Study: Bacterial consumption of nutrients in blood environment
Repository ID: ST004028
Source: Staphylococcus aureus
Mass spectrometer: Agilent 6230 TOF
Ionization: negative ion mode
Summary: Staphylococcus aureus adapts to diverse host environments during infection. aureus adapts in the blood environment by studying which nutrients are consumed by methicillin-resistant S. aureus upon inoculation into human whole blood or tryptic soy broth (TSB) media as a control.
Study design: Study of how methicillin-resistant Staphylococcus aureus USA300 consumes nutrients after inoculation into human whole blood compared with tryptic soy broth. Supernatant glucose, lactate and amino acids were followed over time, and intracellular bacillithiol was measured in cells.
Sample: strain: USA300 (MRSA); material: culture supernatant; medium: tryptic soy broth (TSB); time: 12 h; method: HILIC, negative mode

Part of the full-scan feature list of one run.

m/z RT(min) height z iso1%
292.922 2.25 7.1e6 1 1
390.900 2.25 7.8e5 - -
452.106 2.25 8.6e4 - -
550.083 2.25 4.8e4 - -
690.214 2.27 9.3e4 1 28
512.823 2.28 1.3e5 - -
592.237 2.28 1.2e5 1 28
194.945 2.30 3.5e6 - -
493.169 2.35 1.5e5 1 21
591.146 2.35 1.3e5 1 22
196.949 2.38 6.6e4 - -
176.934 2.40 8.3e4 - -
917.401 2.42 5.5e4 1 49
96.969 2.48 1.1e6 - -
142.974 2.48 6.0e5 - -
412.881 2.48 2.4e5 - -
510.858 2.48 1.8e5 - -
78.959 2.48 1.5e5 - -
753.234 2.48 1.1e5 - -
233.947 2.55 8.1e4 - -
728.794 2.57 5.5e4 - -
630.817 2.58 7.5e4 - -
210.959 2.62 8.5e4 - -
438.031 2.63 9.2e4 1 13
340.054 2.65 7.6e4 1 16
614.207 2.65 5.9e4 1 24
307.006 2.67 6.3e4 1 10
196.894 2.68 1.1e5 - -
669.983 2.68 5.0e4 1 15
1065.925 2.72 5.6e4 - -
452.047 2.73 3.0e5 1 13
112.936 2.73 2.3e5 - -
425.108 2.77 5.5e4 - -
144.922 2.78 4.8e5 1 13
354.070 2.78 3.9e5 1 13
693.249 2.78 1.4e5 1 34
483.112 2.78 1.2e5 1 20
134.864 2.83 1.3e5 - -
256.092 2.83 7.8e4 1 12
135.970 2.85 3.3e5 1 4
292.069 2.85 9.2e4 - -
132.867 2.87 1.2e5 - -
667.234 2.95 6.7e4 1 31
82.972 2.98 9.3e5 1 2
191.018 2.98 5.2e5 - -
61.988 2.98 3.9e5 - -
217.047 2.98 6.9e4 1 11
569.257 2.98 6.3e4 1 31
209.029 3.00 5.1e4 - -
442.016 3.03 1.4e5 1 15
344.040 3.08 1.2e5 1 14
80.974 3.12 2.9e6 - -
699.187 3.12 5.0e4 1 31
411.103 3.18 4.8e4 1 18
363.106 3.23 1.6e5 1 19
982.990 3.27 7.5e4 1 22
215.032 3.28 9.5e4 1 10
365.100 3.28 6.6e4 1 19
293.065 3.35 2.6e5 1 13
320.084 3.35 5.6e4 - -
601.211 3.35 5.5e4 1 32
349.091 3.40 8.4e4 - -
264.074 3.40 5.1e4 - -
486.184 3.43 4.7e4 1 31
312.059 3.50 4.7e4 1 18
250.059 3.52 2.2e5 1 12
277.079 3.53 6.3e4 1 15
135.893 3.57 6.4e4 - -
134.893 3.63 5.3e5 - -
263.055 3.63 1.0e5 1 14
261.055 3.63 9.1e4 1 15
237.984 3.67 4.1e5 - -
379.098 3.67 2.8e5 1 17
136.890 3.67 2.0e5 1 11
348.168 3.75 6.0e4 - -
523.252 3.82 1.2e6 1 28
539.138 3.98 6.2e4 1 24
225.061 4.00 4.7e4 - -
215.031 4.05 6.6e5 1 8
242.050 4.05 7.8e4 - -
277.070 4.08 4.1e5 1 12
304.089 4.10 1.2e5 - -
364.196 4.15 1.3e5 1 21
339.096 4.17 3.0e5 1 17
389.123 4.17 8.4e4 - -
329.092 4.17 7.6e4 1 19
461.217 4.20 3.0e5 1 25
425.242 4.20 1.2e5 1 26
265.131 4.22 3.4e5 1 15
229.153 4.23 1.0e5 1 14
112.039 4.23 5.2e4 - -
377.085 4.25 3.8e5 1 15
404.106 4.25 4.8e4 1 20
323.103 4.27 1.8e5 - -
480.150 4.27 8.5e4 1 25
325.104 4.27 6.9e4 - -
552.266 4.27 6.6e4 - -
525.248 4.28 7.6e5 1 30
343.146 4.28 6.2e4 - -
410.184 4.30 8.4e4 1 25
372.212 4.30 8.1e4 1 22
297.103 4.30 5.5e4 1 21
350.183 4.33 1.4e5 1 20
489.272 4.33 6.6e4 - -
553.232 4.35 1.7e5 1 36
295.106 4.35 1.4e5 1 17
435.236 4.35 7.7e4 - -
251.115 4.35 6.7e4 - -
603.265 4.35 5.4e4 - -
325.117 4.40 7.5e4 - -
453.194 4.42 1.1e5 - -
487.303 4.42 6.0e4 - -
455.193 4.42 5.2e4 1 31
442.224 4.45 5.1e4 - -
286.142 4.47 6.1e4 - -
391.101 4.48 1.9e6 1 16
418.119 4.48 3.0e5 1 17
469.117 4.50 3.5e5 1 18
401.131 4.50 1.7e5 - -
499.185 4.50 5.2e4 1 30
615.261 4.53 6.9e4 1 34
888.270 4.57 4.7e4 1 44
356.135 4.60 6.7e4 - -
302.082 4.65 4.8e4 - -
236.023 4.68 6.4e4 - -
91.003 4.70 4.5e6 1 2
336.168 4.70 3.3e5 - -
364.168 4.70 1.2e5 - -
338.165 4.70 1.1e5 1 20
681.177 4.70 6.5e4 1 30
265.122 4.70 6.0e4 - -
632.297 4.73 4.9e4 - -
362.100 4.75 3.7e5 1 18
440.119 4.75 6.0e4 1 21
373.122 4.78 1.3e5 - -
378.186 4.80 5.8e4 1 30
588.109 4.80 5.7e4 1 27
293.114 4.83 9.9e4 1 20
407.173 4.83 9.0e4 - -
401.113 4.83 7.1e4 - -
271.070 4.83 5.8e4 1 19
203.081 4.83 5.8e4 - -
241.055 4.83 5.2e4 - -
171.005 4.83 5.1e4 - -
326.125 4.85 1.5e5 - -
259.129 4.87 3.6e6 1 14
286.176 4.87 6.3e5 1 16
448.229 4.87 2.2e5 1 27
164.070 4.87 1.5e5 1 12
340.223 4.87 1.5e5 1 19
485.260 4.87 1.3e5 1 29
330.190 4.87 1.2e5 - -
300.189 4.87 1.1e5 1 21
200.047 4.87 8.9e4 - -
457.263 4.87 6.9e4 1 23
582.270 4.87 6.5e4 1 35
210.076 4.87 6.1e4 - -
712.456 4.87 4.6e4 1 43
322.153 4.88 1.9e6 1 17
425.272 4.88 5.3e5 1 25
400.168 4.88 2.7e5 1 23
461.242 4.88 2.3e5 1 26
376.198 4.88 2.2e5 1 22
445.221 4.88 1.7e5 1 26
237.096 4.88 1.5e5 - -
201.123 4.88 1.4e5 - -
349.171 4.88 1.2e5 - -
380.193 4.88 1.2e5 - -
409.244 4.88 1.2e5 1 28
394.168 4.88 8.4e4 - -
414.180 4.88 7.1e4 - -
263.996 4.88 6.8e4 1 22
328.182 4.88 6.8e4 - -
454.209 4.88 6.1e4 - -
337.170 4.88 5.9e4 - -
354.144 4.88 5.2e4 - -
488.265 4.88 4.8e4 - -
539.264 4.90 1.5e5 1 32
268.097 4.90 7.2e4 - -
309.111 4.92 4.8e4 - -
573.356 4.93 5.6e4 - -
471.279 4.95 1.1e5 - -
546.304 4.95 9.0e4 - -
406.194 4.95 7.4e4 - -
552.276 4.95 6.9e4 - -
216.042 4.95 5.9e4 - -
180.065 4.95 5.0e4 - -
364.192 4.97 2.0e5 - -
429.235 4.97 1.7e5 - -
545.282 4.97 1.6e5 - -
396.165 4.97 5.6e4 1 29
525.247 4.98 5.8e5 1 31
265.130 4.98 5.7e5 - -
229.154 4.98 5.5e5 1 14
344.183 4.98 2.6e5 1 17
267.125 4.98 2.2e5 - -
343.147 4.98 1.4e5 - -
749.370 4.98 8.6e4 - -
459.315 4.98 6.5e4 - -
818.323 4.98 6.2e4 - -
410.182 4.98 5.7e4 1 28
603.264 4.98 5.6e4 - -
408.185 4.98 5.0e4 - -
328.044 5.00 2.4e5 - -
134.866 5.00 1.9e5 - -
132.867 5.00 1.7e5 - -
588.184 5.00 8.0e4 1 27
136.863 5.00 7.0e4 - -
615.231 5.00 6.8e4 - -
574.167 5.00 6.7e4 1 28
277.088 5.00 6.7e4 - -
281.090 5.02 3.3e5 1 13
263.113 5.02 1.5e5 1 19
352.164 5.02 1.3e5 1 20
372.212 5.02 1.2e5 1 24
380.183 5.02 8.6e4 - -
359.106 5.02 7.4e4 - -
532.296 5.02 6.2e4 1 32
354.152 5.02 5.2e4 - -
245.113 5.03 1.2e6 1 13
328.115 5.03 3.7e5 - -
633.325 5.03 3.3e5 1 37
358.196 5.03 2.8e5 1 19
223.084 5.03 1.5e5 1 11
362.182 5.03 1.5e5 - -
330.114 5.03 1.3e5 - -
187.107 5.03 1.3e5 1 13
420.129 5.03 1.2e5 - -
326.206 5.03 1.0e5 1 20
749.354 5.03 9.5e4 1 47
406.135 5.03 8.2e4 - -
299.047 5.03 5.5e4 - -
384.150 5.03 5.0e4 - -
366.178 5.05 3.6e5 1 19
473.208 5.05 3.5e5 1 26
553.232 5.05 2.1e5 1 33
388.172 5.05 2.1e5 1 23
292.140 5.05 1.6e5 - -
263.070 5.05 1.6e5 1 12
293.118 5.05 8.9e4 1 26
279.099 5.05 7.9e4 - -
519.163 5.05 6.2e4 - -
379.173 5.05 4.9e4 - -
132.029 5.07 8.2e5 1 5
330.185 5.07 2.1e5 - -
374.157 5.07 2.0e5 1 20
887.469 5.07 6.4e4 1 55
393.190 5.07 5.6e4 - -
412.114 5.07 5.4e4 - -
146.045 5.08 5.7e5 1 6
231.097 5.08 2.2e5 - -
231.129 5.08 1.8e5 - -
517.215 5.08 1.6e5 1 29
360.146 5.08 1.5e5 - -
459.230 5.08 1.4e5 1 25
316.155 5.08 1.3e5 1 16
419.210 5.08 1.0e5 - -
253.095 5.08 8.2e4 1 11
545.281 5.08 7.8e4 - -
576.239 5.08 7.3e4 - -
463.231 5.08 7.1e4 1 27
556.313 5.08 6.0e4 - -
170.023 5.08 5.9e4 - -
433.227 5.08 5.7e4 - -
576.313 5.08 5.7e4 - -
302.137 5.08 5.7e4 - -
391.205 5.08 5.4e4 - -
523.217 5.08 5.4e4 - -
643.330 5.08 4.9e4 1 34
602.283 5.10 1.5e5 1 37
346.159 5.10 1.2e5 1 21
756.396 5.10 9.6e4 1 49
261.072 5.10 9.5e4 1 13
475.209 5.10 8.2e4 - -
421.191 5.10 8.0e4 - -
247.093 5.12 1.1e5 - -
332.154 5.12 1.0e5 - -
342.165 5.12 4.9e4 - -
383.229 5.17 5.7e5 1 20
560.275 5.17 4.4e5 1 28
217.117 5.17 3.1e5 1 12
173.092 5.17 1.4e5 - -
528.282 5.17 1.3e5 1 35
318.165 5.17 1.0e5 - -
248.040 5.17 9.0e4 - -
213.123 5.17 4.8e4 - -
397.244 5.17 4.6e4 - -
134.046 5.18 2.3e5 - -
180.051 5.18 1.7e5 - -
244.129 5.18 6.4e4 - -
928.834 5.23 4.9e4 1 20
724.871 5.25 9.5e4 1 15
792.859 5.25 8.1e4 1 16
860.846 5.25 6.1e4 - -
180.972 5.28 8.2e5 1 4
316.947 5.28 6.8e5 1 6
656.884 5.28 1.2e5 1 14
248.959 5.30 1.0e6 1 5
384.934 5.30 4.9e5 1 8
452.922 5.30 2.8e5 1 9
520.909 5.30 2.3e5 1 10
588.897 5.30 1.7e5 1 11
184.058 5.30 1.0e5 1 8
252.045 5.30 6.8e4 1 9
320.033 5.30 5.2e4 - -
388.020 5.30 4.9e4 1 11
456.008 5.30 4.8e4 - -
549.166 5.45 9.1e4 1 23
170.042 5.63 6.5e4 - -
156.026 6.12 1.1e5 - -
224.014 6.18 7.1e4 - -
112.039 6.21 6.9e4 - -
260.124 6.21 5.0e4 1 16
135.970 6.28 9.8e4 - -
144.922 6.46 1.7e5 1 13
132.922 6.51 8.7e4 - -
723.501 6.63 3.2e5 1 46
713.473 6.63 2.9e5 1 41
791.489 6.63 2.1e5 1 44
363.127 6.83 4.7e4 - -
175.071 6.96 1.0e5 1 9
387.149 7.08 3.8e5 1 17
309.132 7.08 7.1e4 1 17
319.161 7.10 6.6e5 1 15
273.155 7.10 7.9e4 1 15
131.045 7.31 9.9e4 1 7
711.219 7.46 9.3e4 1 27
795.180 7.48 6.0e4 1 33
650.387 7.96 4.6e4 1 42
966.000 7.98 4.3e5 - -
128.958 8.00 2.9e5 - -
967.003 8.03 9.4e4 1 21
216.933 8.38 4.9e4 - -
196.946 8.45 8.2e4 - -
174.087 8.68 5.1e4 1 10
949.669 8.70 1.1e5 1 58
1017.657 8.70 6.4e4 1 59
298.151 8.73 1.1e5 1 16
939.640 8.73 8.9e4 1 54
264.933 8.75 7.4e4 - -
366.138 8.80 6.8e4 - -
119.035 8.95 1.4e5 - -
214.047 9.03 1.3e5 1 7
242.113 9.03 8.1e4 1 16
233.100 9.03 5.3e4 1 17
180.972 9.05 1.3e5 - -
279.108 9.06 1.1e5 1 18
112.039 9.10 5.9e4 - -
728.344 9.13 5.8e4 1 43
403.182 9.18 1.7e5 1 23
292.064 9.18 5.3e4 1 14
499.251 9.20 5.2e4 1 27
164.037 9.21 8.9e4 1 9
543.277 9.25 3.1e5 1 30
506.236 9.30 1.5e5 1 30
542.212 9.31 7.3e4 - -
317.145 9.36 6.2e5 1 15
353.122 9.40 9.0e4 1 16
265.093 9.50 5.5e5 1 13
586.283 9.50 2.7e5 1 31
339.106 9.50 1.9e5 1 16
301.070 9.50 1.9e5 1 14
379.086 9.50 1.7e5 1 14
613.265 9.50 1.3e5 1 32
303.129 9.50 9.9e4 1 15
503.192 9.50 8.7e4 1 24
541.228 9.50 5.9e4 1 25
292.105 9.58 1.3e5 1 14
256.129 9.58 1.0e5 1 14
559.235 9.60 1.0e5 1 27
319.125 9.61 1.7e5 1 14
355.101 9.61 1.7e5 1 14
557.224 9.61 6.8e4 1 24
549.215 9.70 1.3e5 1 26
237.090 9.71 4.2e5 1 12
321.080 9.71 1.3e5 - -
237.984 9.71 7.3e4 - -
243.064 9.73 8.3e4 1 12
269.080 9.78 8.2e5 1 15
471.202 9.80 2.6e5 1 24
1077.594 9.80 9.9e4 1 58
233.101 9.81 6.3e4 - -
279.108 9.86 1.9e5 1 16
347.096 9.90 1.7e6 1 17
296.098 9.91 1.3e5 - -
414.198 10.01 1.7e5 1 21
351.091 10.01 8.1e4 - -
180.972 10.08 7.0e4 - -
628.307 10.16 1.4e5 1 36
399.154 10.25 1.1e5 1 21
337.075 10.26 4.1e5 1 14
259.059 10.26 2.2e5 1 12
461.181 10.26 7.2e4 1 23
286.078 10.28 5.9e4 1 14
626.297 10.31 4.4e5 1 33
135.970 10.34 1.3e5 - -
132.922 10.34 5.9e4 - -
248.959 10.38 4.5e5 - -
144.922 10.39 1.7e5 - -
132.867 10.39 1.1e5 - -
